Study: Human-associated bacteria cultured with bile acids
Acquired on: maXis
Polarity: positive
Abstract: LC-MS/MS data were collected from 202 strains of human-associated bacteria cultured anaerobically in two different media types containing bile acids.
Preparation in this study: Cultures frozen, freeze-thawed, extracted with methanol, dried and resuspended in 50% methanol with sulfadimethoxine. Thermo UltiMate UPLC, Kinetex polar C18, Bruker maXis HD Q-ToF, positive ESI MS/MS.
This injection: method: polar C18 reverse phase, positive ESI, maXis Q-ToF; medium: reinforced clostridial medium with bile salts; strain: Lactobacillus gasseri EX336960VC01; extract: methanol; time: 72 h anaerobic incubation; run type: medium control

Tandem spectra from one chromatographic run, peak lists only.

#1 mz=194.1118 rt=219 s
84.0603|8.3
84.9408|9.8
99.9686|8.1
100.0082|10.9
104.9940|9.4
107.0317|69.7
121.0601|8.1
122.9965|8.4
134.9209|9.2
135.0286|100.0
139.0693|11.7
150.9243|7.9
152.9396|8.6
154.0571|7.7
174.0915|10.9
178.8729|7.5
187.9494|13.2
191.1387|9.4

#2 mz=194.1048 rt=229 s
107.0324|72.8
116.9157|7.8
116.9957|5.3
122.0018|5.9
123.0223|7.0
130.0394|6.8
132.9128|3.4
135.0295|100.0
136.0340|9.6
150.9926|6.7
156.9486|4.6
176.9233|5.4
194.1061|21.0

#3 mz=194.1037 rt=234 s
82.0357|6.6
85.0143|8.5
102.9500|11.0
103.9997|11.8
107.0315|51.5
109.0403|3.9
109.9759|4.0
123.0315|10.3
124.0966|6.4
127.0713|8.5
135.0288|100.0
136.0342|25.0
149.1030|8.1
152.9718|4.2
153.0508|7.4
166.0823|6.8
169.9989|9.4

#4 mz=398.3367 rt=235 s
84.9384|15.4
95.0727|12.4
121.0583|10.4
135.0366|11.4
135.1010|10.4
148.9977|10.9
158.1267|9.7
176.9243|9.7
187.9895|12.4
196.0134|10.2
200.9249|11.7
205.0953|11.7
218.8596|10.7
244.0307|11.4
253.9604|11.2
295.1857|10.2
310.9092|11.9
398.3397|100.0

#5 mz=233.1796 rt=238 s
112.9692|7.8
119.0687|6.6
121.0838|5.8
128.8685|6.6
133.0886|8.7
149.0694|7.8
159.0630|7.0
170.9958|8.3
176.0689|4.8
184.1060|6.6
185.9199|4.4
189.0935|7.4
202.1205|7.6
216.9396|6.2
217.1469|29.8
233.1792|100.0

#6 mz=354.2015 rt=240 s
81.0492|9.5
86.0786|13.7
90.9557|9.7
91.0213|11.3
107.0668|10.5
168.9917|8.3
173.0515|8.1
201.9386|9.9
218.1534|7.4
233.1795|100.0
233.2272|13.7
234.1847|14.1
248.8659|8.0
252.8895|8.9
253.0146|8.6
263.1393|10.9
265.9899|9.3
341.1884|11.5

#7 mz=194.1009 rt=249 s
77.0185|7.8
79.0334|28.1
84.9417|20.3
87.9943|9.0
88.9320|8.2
98.9582|7.0
107.0322|72.9
108.0455|7.6
119.9966|8.0
122.0770|7.8
124.0979|7.0
127.9576|9.4
135.0291|100.0
136.0297|19.1
153.0527|6.8
154.0593|8.0
154.9287|6.8
158.9955|7.8

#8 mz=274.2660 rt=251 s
84.0636|4.1
84.9401|7.3
88.0582|23.4
91.0378|4.1
99.9696|9.0
102.0759|5.3
140.0400|5.5
152.0101|4.2
158.9125|4.1
162.9120|5.9
169.0918|5.1
202.9873|4.9
212.2247|5.4
219.0835|4.9
230.2370|6.5
254.2539|4.7
256.2534|17.6
274.2643|100.0

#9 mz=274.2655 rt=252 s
84.9439|1.2
85.0823|1.7
88.0564|21.7
89.0595|0.7
100.0572|0.8
102.0755|7.9
106.0686|11.9
107.0745|1.1
167.9766|1.1
188.9580|1.2
202.9571|0.7
212.2264|0.7
213.9091|0.7
229.2293|0.7
230.2372|3.6
256.2544|20.7
257.2560|4.5
274.2658|100.0

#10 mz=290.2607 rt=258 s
83.0427|6.8
84.9432|9.8
88.0564|32.8
95.9962|7.8
110.0547|8.8
111.9865|10.2
115.9466|9.6
136.9446|7.0
158.9135|7.0
164.9010|9.8
184.1055|8.0
188.9048|7.2
195.1023|8.4
232.1066|8.0
242.2366|100.0
243.2430|7.6
272.2576|11.9
290.2621|27.3

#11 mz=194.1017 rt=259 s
77.0172|5.6
82.9628|4.9
84.9398|16.7
86.9557|4.4
95.0686|5.3
103.9700|6.3
106.8861|4.7
107.0312|70.7
127.9531|4.5
132.9129|9.5
134.9666|5.1
135.0285|100.0
136.0306|5.1
137.0796|6.8
149.0956|5.3
152.9654|7.2
153.0531|5.7
194.1035|10.0

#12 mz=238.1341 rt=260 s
95.0683|7.3
108.0657|6.1
109.0521|16.5
129.9601|5.8
136.0982|17.7
137.0997|5.3
148.0552|3.3
149.0633|13.2
178.1115|100.0
182.9505|6.8
200.8474|6.1
203.9868|6.4
238.1332|16.4

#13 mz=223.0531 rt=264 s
84.9386|22.7
96.0256|17.3
115.0372|12.0
137.9745|11.7
142.0114|13.0
148.9481|10.7
158.9543|13.3
181.9232|16.3
190.9877|44.3
191.9913|16.3
205.0202|16.0
206.0618|16.0
207.0202|68.0
208.0267|34.0
209.0008|100.0
209.9998|12.0
210.9986|11.0
216.0833|14.3

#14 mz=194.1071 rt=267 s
84.9178|10.0
84.9403|5.8
107.0309|37.1
115.9846|7.1
123.9956|9.4
126.0047|8.1
135.0299|100.0
136.0315|15.8
137.9432|6.9
152.0151|5.4
154.9500|8.5

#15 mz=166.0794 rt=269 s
79.0333|4.5
81.0530|7.3
84.9412|100.0
91.0355|6.7
102.9518|13.4
103.0385|16.9
104.0885|11.0
109.0837|3.8
111.0014|6.8
120.0667|29.9
120.9706|7.0
121.0660|6.7
124.0689|6.7
131.0017|6.2
138.9735|4.5
164.0239|5.0

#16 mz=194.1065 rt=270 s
81.0146|6.7
83.9127|5.4
95.0343|4.1
107.0316|38.7
107.0723|9.8
109.0095|7.0
109.9405|5.4
111.0415|6.1
135.0287|100.0
136.9926|9.3
138.0464|5.1
140.9711|6.4
147.9939|6.6
150.9239|3.9
153.1232|8.7
169.1220|4.9
169.8073|7.4
194.1074|15.9

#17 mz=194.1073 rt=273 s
79.0353|7.6
80.0037|7.8
100.0582|17.3
105.0506|16.2
107.0317|93.8
118.9287|9.3
124.0978|9.8
135.0273|100.0
135.0763|12.2
136.9073|8.9
152.0720|10.4
161.0913|10.0
169.0062|7.1
175.0290|6.9
180.9165|4.4

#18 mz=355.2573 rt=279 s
91.0347|19.4
95.0665|32.8
105.0531|27.9
133.0869|20.0
145.0874|38.8
147.1012|35.3
159.1051|23.0
161.1198|26.9
185.1210|40.2
187.1362|19.9
199.1380|32.0
201.1538|23.9
211.1374|20.2
227.1698|18.3
239.1657|18.1
245.1443|24.3
273.1765|29.8
355.2595|100.0

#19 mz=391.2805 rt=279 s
81.0500|15.8
93.0529|28.6
95.0677|17.4
107.0660|17.2
133.0846|15.0
145.0870|15.0
147.1007|29.6
149.1213|15.8
161.1182|32.7
183.1046|15.8
189.1497|23.9
213.1541|37.7
215.1666|24.7
229.1472|27.2
245.1487|18.5
313.2067|17.2
355.2566|100.0
356.2564|26.6

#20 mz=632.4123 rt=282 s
247.1591|2.3
337.2495|5.6
355.2578|100.0
356.2605|24.4
357.2649|3.9
373.2685|20.1
374.2730|5.6
392.2471|2.3
410.2565|2.8
410.7554|2.5
428.2677|4.7
431.2732|20.0
432.2785|4.0
447.2369|14.9
448.2464|6.4
465.2487|22.1
466.2524|7.5
483.2593|5.0

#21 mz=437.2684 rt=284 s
159.1042|18.0
223.1633|12.2
291.1237|11.7
313.2172|13.5
355.2562|100.0
356.2618|31.0
383.2294|18.0
389.1689|11.7
407.1593|13.5
408.1660|16.0
409.1863|32.3
410.7517|11.5
419.2241|14.0
420.1680|11.5
427.1876|50.0
429.1903|22.3
434.2755|58.7
435.2836|14.2

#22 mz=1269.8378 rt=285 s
453.2563|12.5
454.2585|4.7
856.5278|4.1
861.5490|100.0
862.5532|52.1
863.5560|16.8
864.5646|3.6

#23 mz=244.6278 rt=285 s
81.0501|24.2
91.0370|9.9
93.0514|9.9
105.0525|15.2
107.0678|21.4
169.0577|10.2
170.0639|34.4
176.0635|11.4
177.0728|20.7
183.0736|16.0
190.0811|10.7
196.0810|19.5
197.0939|21.4
203.0921|17.2
206.1017|57.4
215.1077|38.9
224.1141|100.0
233.1194|49.7

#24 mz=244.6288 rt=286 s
81.0505|37.3
91.0352|24.7
105.0528|23.7
107.0680|34.5
119.0704|11.9
169.0547|14.1
170.0645|32.8
175.0140|10.8
177.0710|15.7
179.0718|16.0
183.0743|15.1
191.0903|14.3
196.0812|13.7
197.0941|30.2
206.1019|38.2
215.1087|43.4
224.1153|100.0
233.1186|69.5

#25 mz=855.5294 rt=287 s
355.2540|7.7
373.2653|4.9
431.2729|11.4
432.2741|9.2
447.2410|34.8
448.2397|12.5
449.2845|3.7
453.2562|18.3
454.2691|4.3
465.2468|37.8
466.2541|4.4
471.2545|3.7
483.2577|9.4
484.2672|5.1
651.3774|9.1
651.8835|5.1
689.5889|3.6
855.5292|100.0

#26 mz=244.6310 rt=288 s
79.0351|10.4
81.0505|17.4
91.0356|8.8
93.0521|7.9
105.0521|7.5
107.0686|9.7
156.0540|8.3
169.0580|8.0
170.0650|27.9
177.0715|8.6
191.0887|10.1
196.0816|10.1
197.0934|14.2
203.0911|11.8
206.1032|30.5
215.1093|38.7
224.1140|100.0
233.1196|42.2

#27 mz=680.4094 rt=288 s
355.2599|100.0
356.2652|22.4
357.2596|8.6
373.2691|51.1
374.2733|15.7
375.2801|5.3
395.1787|4.4
420.2627|3.9
428.7663|4.1
431.2661|12.9
437.2668|4.5
447.2490|14.1
465.2534|19.7
596.3964|6.7
624.4096|6.7
632.4062|6.7
632.9232|4.0
642.8922|7.9

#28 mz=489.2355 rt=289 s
80.9284|30.4
82.9272|27.3
123.0256|11.2
131.0710|11.0
315.1120|10.4
429.2193|19.6
430.2289|10.6
431.2742|41.0
432.2782|39.2
433.2395|31.4
447.2367|100.0
448.2461|13.5
453.2541|23.1
454.2621|13.1
456.2436|12.9
465.2461|90.2
466.2520|26.7
489.2416|12.5

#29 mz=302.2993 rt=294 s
88.0585|29.1
102.0703|4.8
103.0786|11.1
106.0694|7.7
147.0603|7.1
154.9017|4.8
202.0631|4.7
204.9102|4.7
207.0225|6.9
225.9154|3.8
240.2538|4.6
259.2758|4.1
262.1046|4.9
269.0448|4.6
280.0863|5.4
284.2881|7.2
285.2937|7.3
302.2986|100.0

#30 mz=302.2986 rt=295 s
85.0825|3.0
88.0577|13.5
99.0735|4.8
106.0686|10.1
107.0326|3.1
146.9818|3.0
155.0754|3.3
168.9307|3.1
215.0404|3.2
216.9975|2.9
230.2334|3.7
235.1670|3.7
236.9715|5.5
258.2693|4.9
280.1070|4.2
284.2866|17.1
285.2913|4.4
302.2978|100.0

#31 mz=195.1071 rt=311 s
79.0355|6.4
95.0316|4.7
105.0265|4.0
107.0329|40.5
108.0383|5.3
108.0615|4.8
109.0704|7.8
125.0562|5.0
135.0290|100.0
136.0336|24.5
136.9590|5.6
154.0635|5.6

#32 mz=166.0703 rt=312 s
84.9411|100.0
93.0518|9.5
96.0267|7.1
102.9515|4.4
103.0372|6.7
104.0401|8.0
110.9513|7.1
120.0675|10.0
121.0666|18.7
124.0704|10.4
152.0480|6.7

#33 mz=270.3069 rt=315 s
83.0626|1.4
85.0838|1.7
86.9737|1.5
102.1116|7.6
103.1134|1.7
112.8808|1.3
160.9136|1.3
163.9854|1.3
170.9475|1.5
176.9231|1.5
177.0679|1.8
186.1153|2.0
186.2089|28.3
187.2134|7.1
194.9417|1.5
219.0836|1.3
244.1625|1.5
270.3077|100.0

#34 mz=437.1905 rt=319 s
128.9401|14.6
134.9868|5.3
140.0544|7.0
174.9370|6.0
179.0145|5.8
185.0130|6.1
186.9120|6.8
188.9137|6.1
205.1084|5.8
265.0237|5.3
266.9600|5.4
306.2719|5.8
371.0806|5.3
375.2430|5.4
385.0320|6.4
401.8281|5.7
435.2468|5.1
437.1875|100.0

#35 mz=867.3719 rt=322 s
120.0657|4.7
156.9725|3.5
158.9459|3.7
163.0189|4.0
200.1332|7.0
226.9529|3.6
310.2101|3.7
310.9295|3.7
364.8706|4.7
431.1539|4.1
437.1903|7.5
453.1664|100.0
453.8217|3.8
454.1693|41.4
455.1580|13.3
466.8344|5.8
540.7903|3.5
827.2785|3.8

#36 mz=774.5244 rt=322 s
119.0654|6.6
129.0890|9.4
136.0601|5.7
216.0805|4.5
250.0192|4.8
265.0899|5.4
300.0133|4.7
363.2194|4.8
363.8592|4.8
430.8529|6.9
434.9652|8.0
437.1908|100.0
438.0853|4.8
438.1927|28.3
439.1886|10.6
440.2059|4.2
440.8767|4.8
525.1185|6.2

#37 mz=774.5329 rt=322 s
158.9488|2.8
199.0972|3.3
200.9423|11.9
226.9395|4.2
326.1597|3.8
330.9460|3.8
357.0263|3.3
366.8672|3.1
394.8475|3.4
420.7045|3.4
437.1892|100.0
438.1935|25.5
439.1960|5.1
440.2161|7.9
563.1584|3.1
587.3198|3.5
620.9905|3.6
740.8748|2.9

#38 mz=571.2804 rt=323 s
115.9438|11.1
119.0343|8.1
182.1474|9.5
210.9152|10.2
268.9178|9.2
275.1188|7.9
298.8706|7.9
303.0613|8.8
315.8901|7.9
320.9778|8.5
352.9398|7.9
410.8630|9.9
437.1946|100.0
438.1906|27.5
511.2649|9.0
512.1642|9.5
513.2034|9.7
569.3269|8.3

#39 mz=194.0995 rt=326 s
79.0340|7.2
81.0522|5.5
84.9373|8.3
105.0545|20.0
107.0309|64.4
108.0331|10.2
110.0089|7.5
114.9329|9.2
116.9797|5.8
117.0222|11.5
120.9297|7.3
135.0284|100.0
135.0803|13.0
156.9167|7.9
175.0166|11.1
186.9283|9.2
191.0060|7.3
194.1030|12.1

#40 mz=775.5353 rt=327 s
134.9891|7.4
192.9203|6.7
200.9400|11.6
304.8931|6.1
328.8860|5.5
344.1935|6.1
364.9197|5.7
366.8740|5.8
432.8939|6.1
435.1978|6.1
437.1894|100.0
438.1927|43.9
439.1948|21.0
471.2888|6.4
546.8025|5.4
648.7795|6.4
676.3718|5.9
733.7722|6.7

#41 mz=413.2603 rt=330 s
80.9304|7.5
91.0358|4.8
107.0676|10.5
119.0688|100.0
120.0712|5.6
135.0662|6.1
158.9954|9.5
187.0552|7.2
201.9428|6.9
259.0624|6.9
287.1056|6.1
330.0749|6.1
334.8521|7.9
335.8543|4.9
413.2653|20.0

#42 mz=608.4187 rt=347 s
195.1249|3.9
215.1709|4.0
275.1936|2.8
321.2526|3.2
339.2618|4.4
357.2734|100.0
358.2777|26.7
359.2790|3.7
403.2600|5.5
403.7621|4.1
412.2695|3.5
412.7739|2.8
413.2318|2.8
431.2472|16.3
449.2531|21.9
450.2582|7.2
467.2672|12.1
468.2677|4.4

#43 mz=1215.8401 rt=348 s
437.2624|15.6
438.2649|2.1
823.5424|100.0
824.5437|52.3
825.5463|15.4
826.5478|4.1
829.5588|40.1
830.5645|8.7

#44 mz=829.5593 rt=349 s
415.2744|7.8
416.2808|2.2
437.1896|28.4
437.2604|100.0
438.1938|8.0
438.2620|24.9
439.2663|5.5
455.2713|3.1
757.5112|4.2
829.5590|7.0

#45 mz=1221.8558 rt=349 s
437.2596|73.1
438.2651|24.5
439.2630|3.1
455.2701|3.6
757.5259|2.7
811.5626|2.2
823.5333|4.9
824.5489|16.7
825.5463|14.4
826.5558|5.3
828.5432|2.0
829.5591|100.0
830.5644|48.1
831.5641|16.5
832.5742|4.4

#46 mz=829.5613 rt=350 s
357.2777|2.1
415.2760|9.7
416.2848|2.8
437.1892|29.0
437.2611|100.0
438.1912|8.4
438.2636|33.2
439.2642|4.4
455.2744|5.1
825.5383|3.0
827.5566|2.6
829.5547|5.6

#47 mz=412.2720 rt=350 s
109.0825|6.3
119.0704|6.6
133.0500|7.5
145.0887|7.5
149.1209|9.4
161.1190|12.2
165.1367|6.5
201.1487|5.8
211.1383|6.3
215.1703|7.3
221.1447|5.8
247.1603|6.2
261.1733|6.7
275.1941|6.3
357.2736|100.0
358.2759|16.6
359.2792|6.3
395.2229|21.1

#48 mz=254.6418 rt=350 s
93.0508|20.8
95.0684|38.9
107.0674|44.2
109.0819|14.6
121.0838|17.7
130.0309|19.3
143.0377|15.9
151.0586|13.7
163.0565|15.1
175.0749|14.3
184.0850|21.2
197.0858|14.8
198.0997|20.5
204.0966|25.3
207.1089|22.8
225.1230|100.0
226.1228|14.4
234.1295|49.0

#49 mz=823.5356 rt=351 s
357.2746|10.8
415.2726|11.1
416.2843|9.3
431.2531|38.4
432.2701|15.9
437.1913|21.6
437.2650|37.5
449.2528|23.1
467.2724|14.5
600.8881|5.6
609.3822|9.6
618.3865|7.7
627.3867|12.5
627.8915|26.8
628.4011|13.2
628.9122|5.9
629.3898|10.6
823.5428|100.0

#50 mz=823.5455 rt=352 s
357.2764|10.1
415.2800|6.9
416.2763|14.0
431.2577|19.1
432.2784|6.3
433.2910|6.1
437.1927|8.9
437.2599|53.6
449.2549|38.8
450.2604|14.9
467.2661|40.9
468.2652|9.0
619.3891|6.9
621.4144|5.7
627.3967|8.2
627.8966|26.7
757.5206|6.1
823.5379|100.0

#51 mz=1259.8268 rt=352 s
437.2756|2.5
473.2368|100.0
474.2420|18.8
475.2365|36.1
476.2403|7.6
829.5663|3.7
865.5259|5.6
866.5378|3.7
1259.8260|2.3

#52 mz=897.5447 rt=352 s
195.1286|8.1
357.2648|9.9
415.2190|10.1
428.2049|10.8
437.2587|41.0
496.2399|9.3
500.2496|8.8
501.2528|15.9
505.2407|15.4
506.2531|21.8
706.2702|7.7
784.4209|9.7
823.5488|12.1
833.5473|9.0
851.5463|100.0
852.5566|46.3
853.5413|22.9
894.5470|8.1

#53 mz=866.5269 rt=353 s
80.9277|7.3
280.1407|5.3
357.2707|6.6
417.9218|4.7
437.2600|28.4
449.2510|3.8
466.7750|5.2
467.2743|4.2
471.2917|3.4
473.2392|100.0
474.1741|3.9
474.2443|18.0
475.2377|23.8
476.2440|4.2
498.7056|4.7
507.2666|4.2
633.3830|5.2
648.2873|5.0

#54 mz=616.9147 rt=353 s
138.1149|16.0
164.9111|15.1
183.1404|18.5
225.1630|16.9
236.0985|14.1
303.1841|17.2
306.1212|17.9
339.2575|20.4
340.2801|15.1
357.2735|100.0
358.2797|39.5
385.2195|20.4
415.2832|53.6
417.0225|14.7
429.1970|29.2
431.2088|22.3
433.2934|24.5
579.1329|14.1

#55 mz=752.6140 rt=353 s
148.9360|5.3
217.0077|5.0
360.3224|18.6
361.3134|6.3
362.3241|8.5
363.1215|6.2
364.1789|5.5
379.1339|5.3
415.2776|100.0
416.2795|33.4
433.2884|8.2
434.3062|16.8
437.2815|7.1
495.1884|5.3
495.9911|5.2
555.2430|5.2
689.4079|6.5
737.1465|8.4

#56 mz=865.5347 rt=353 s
80.9299|26.7
82.9253|11.8
123.0302|5.1
415.2796|4.0
437.2590|27.9
438.2833|4.6
452.2804|6.5
468.2697|4.1
469.2656|4.3
473.2348|100.0
474.2461|29.3
474.8814|4.5
475.2375|35.3
476.2393|20.4
505.2660|4.7
775.5145|4.5
791.2656|6.5
863.0044|5.7

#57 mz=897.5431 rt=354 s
187.0708|7.0
267.0709|7.0
306.9244|7.4
415.2711|13.2
437.2756|7.0
450.2650|6.8
487.1720|6.4
502.2591|7.6
568.2314|6.2
605.2285|9.7
638.8677|7.4
836.5337|6.4
851.5424|100.0
852.4670|7.2
852.5434|55.2
853.5479|19.4
859.5123|6.4
861.5059|6.6

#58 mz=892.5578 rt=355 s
158.9472|9.4
305.0921|9.4
437.2566|46.9
438.2733|18.5
476.8586|8.9
500.2490|13.6
501.2609|12.4
503.2399|11.2
505.2495|25.8
511.2142|19.2
577.2756|11.5
804.1351|10.1
845.5275|100.0
846.5312|34.7
847.5223|19.4
851.5566|42.4
852.5369|14.5
866.5233|11.7

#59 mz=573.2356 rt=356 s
101.0498|8.4
116.0542|7.2
179.9934|6.2
233.0606|5.7
282.9768|5.5
379.2371|7.9
406.8269|6.9
408.9321|6.9
432.2457|6.9
437.2614|100.0
438.2615|25.1
449.2573|7.7
455.3007|6.2
467.2587|6.2
505.2494|31.5
512.3096|6.7
529.1855|6.7
573.2331|8.2

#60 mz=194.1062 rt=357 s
77.0182|14.5
81.0496|6.1
97.9708|4.8
99.9060|3.0
103.9385|6.5
107.0320|52.3
135.0300|100.0
136.0354|8.0
148.0827|3.1
167.0288|4.3
178.0050|4.5

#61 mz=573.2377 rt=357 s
184.0156|6.3
199.0183|6.1
203.1721|7.0
225.1137|7.9
304.9037|6.1
329.1838|5.9
360.3182|8.9
437.2610|100.0
438.2630|19.3
442.8467|5.9
467.2767|5.4
496.2754|6.0
505.2452|10.4
506.2481|5.7
529.1909|7.8
544.1915|7.2
570.3583|6.1
573.2417|7.2

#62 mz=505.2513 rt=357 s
135.0640|8.0
226.9486|5.4
287.2392|8.8
304.9839|9.0
318.9118|5.4
378.0098|5.8
379.2464|8.6
392.9106|5.4
413.2249|7.0
431.2424|23.2
437.2568|100.0
438.2636|30.9
440.7468|8.4
449.2504|5.8
450.2486|6.8
461.2441|6.4
468.2632|7.8
502.3701|10.0

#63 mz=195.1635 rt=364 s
77.0183|4.8
91.0360|5.5
107.0314|61.2
108.0362|8.0
113.9207|9.4
115.9471|5.7
135.0291|100.0
136.0345|16.4
162.9609|6.9
163.0192|6.7
164.1299|7.6
172.9408|6.9

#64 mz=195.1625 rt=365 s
93.0526|7.6
95.0535|5.8
107.0319|19.2
108.0281|8.3
111.9291|5.0
112.0595|9.3
135.0306|100.0
137.0350|5.2

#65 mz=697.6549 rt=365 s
90.9581|10.4
128.9371|20.8
158.9553|9.8
174.9424|10.6
288.9176|13.1
294.8747|9.5
316.1758|8.0
346.8861|7.8
354.8228|8.2
360.3153|100.0
361.3223|47.0
380.9358|7.5
386.9318|8.6
437.1841|8.2
437.2579|7.8
500.2299|7.3
523.9630|12.0
573.1946|10.6

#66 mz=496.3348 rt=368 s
83.0412|10.4
86.0787|22.3
90.9585|21.0
104.0904|55.7
124.9837|11.1
135.0982|12.9
142.9902|11.1
158.9501|39.7
182.8822|12.2
184.0610|100.0
185.0598|9.4
236.9211|9.6
249.9093|10.6
263.1078|9.4
284.8452|10.6
389.2506|9.6
437.1879|9.6
439.2243|12.4

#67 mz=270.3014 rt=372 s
80.9306|78.1
102.1081|53.4
109.0859|86.3
126.9603|57.5
138.1120|41.1
141.0533|38.4
158.9109|45.2
186.2084|64.4
195.0910|100.0
204.1183|56.2
240.0946|56.2
242.1096|56.2
254.2383|49.3

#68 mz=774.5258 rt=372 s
128.9356|16.5
140.0522|10.4
158.9547|10.0
226.9178|10.7
226.9414|20.4
243.9330|8.5
252.8636|9.8
353.0497|9.1
362.9183|12.2
364.9272|8.7
380.9161|8.9
410.8741|10.0
437.1877|100.0
438.1562|10.2
438.1879|33.3
446.9122|8.7
452.7160|10.2
494.8581|17.4

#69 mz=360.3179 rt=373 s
81.0513|16.6
90.9580|15.9
93.0552|6.8
115.0372|7.6
158.9534|7.8
165.0854|9.6
216.1721|6.7
220.9248|6.7
223.9534|7.2
225.1491|7.8
238.1059|8.0
244.2076|8.6
261.0752|6.7
296.3238|8.0
340.3582|17.0
358.3132|8.8
358.3599|100.0
360.3135|21.9

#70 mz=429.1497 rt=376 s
90.9591|100.0
158.9502|36.3
160.9943|11.5
226.9415|18.2
235.9239|5.6
248.8727|7.9
318.0313|7.7
333.0680|11.8
411.1838|6.1

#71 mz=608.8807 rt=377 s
103.0433|8.1
128.9388|16.1
166.0415|8.7
190.9306|6.2
200.9417|100.0
212.1517|7.7
226.9376|6.7
241.1766|8.4
264.9169|6.2
272.9030|8.4
326.8891|7.0
335.8427|7.6
336.8360|6.5
336.9216|12.9
360.3098|6.5
378.3015|7.9
467.3202|8.9
505.1547|7.6

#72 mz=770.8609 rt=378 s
128.9397|10.2
158.9539|22.7
200.9422|8.5
226.9404|28.1
258.9619|6.9
352.9215|8.0
362.9342|8.3
377.2469|6.9
381.9409|6.4
437.1912|100.0
438.1939|20.1
488.8952|7.8
528.2304|5.9
572.8457|6.2
629.0372|5.9
639.8062|5.9
713.0585|9.9
733.0220|6.1

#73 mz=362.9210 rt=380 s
79.0364|13.0
90.9587|100.0
91.0359|8.6
108.9696|13.0
115.0385|8.3
158.9529|6.0
173.9516|9.7
213.1286|7.4
226.9406|6.0
232.1154|9.7
253.2389|7.9
271.1408|6.5
281.1254|10.0
301.2057|7.4
303.1891|7.9
317.0191|8.1
317.2201|11.6
361.2316|8.1

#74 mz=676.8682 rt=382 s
134.9932|8.6
140.0565|8.2
200.9400|100.0
201.0134|9.8
226.9458|12.2
230.9620|9.1
245.1436|8.4
278.9489|9.1
282.9142|8.2
336.9195|44.7
406.8559|11.6
438.2044|7.5
472.8890|7.9
479.2608|7.9
533.3717|7.5
612.9109|8.8
613.5228|12.2
674.4167|10.0
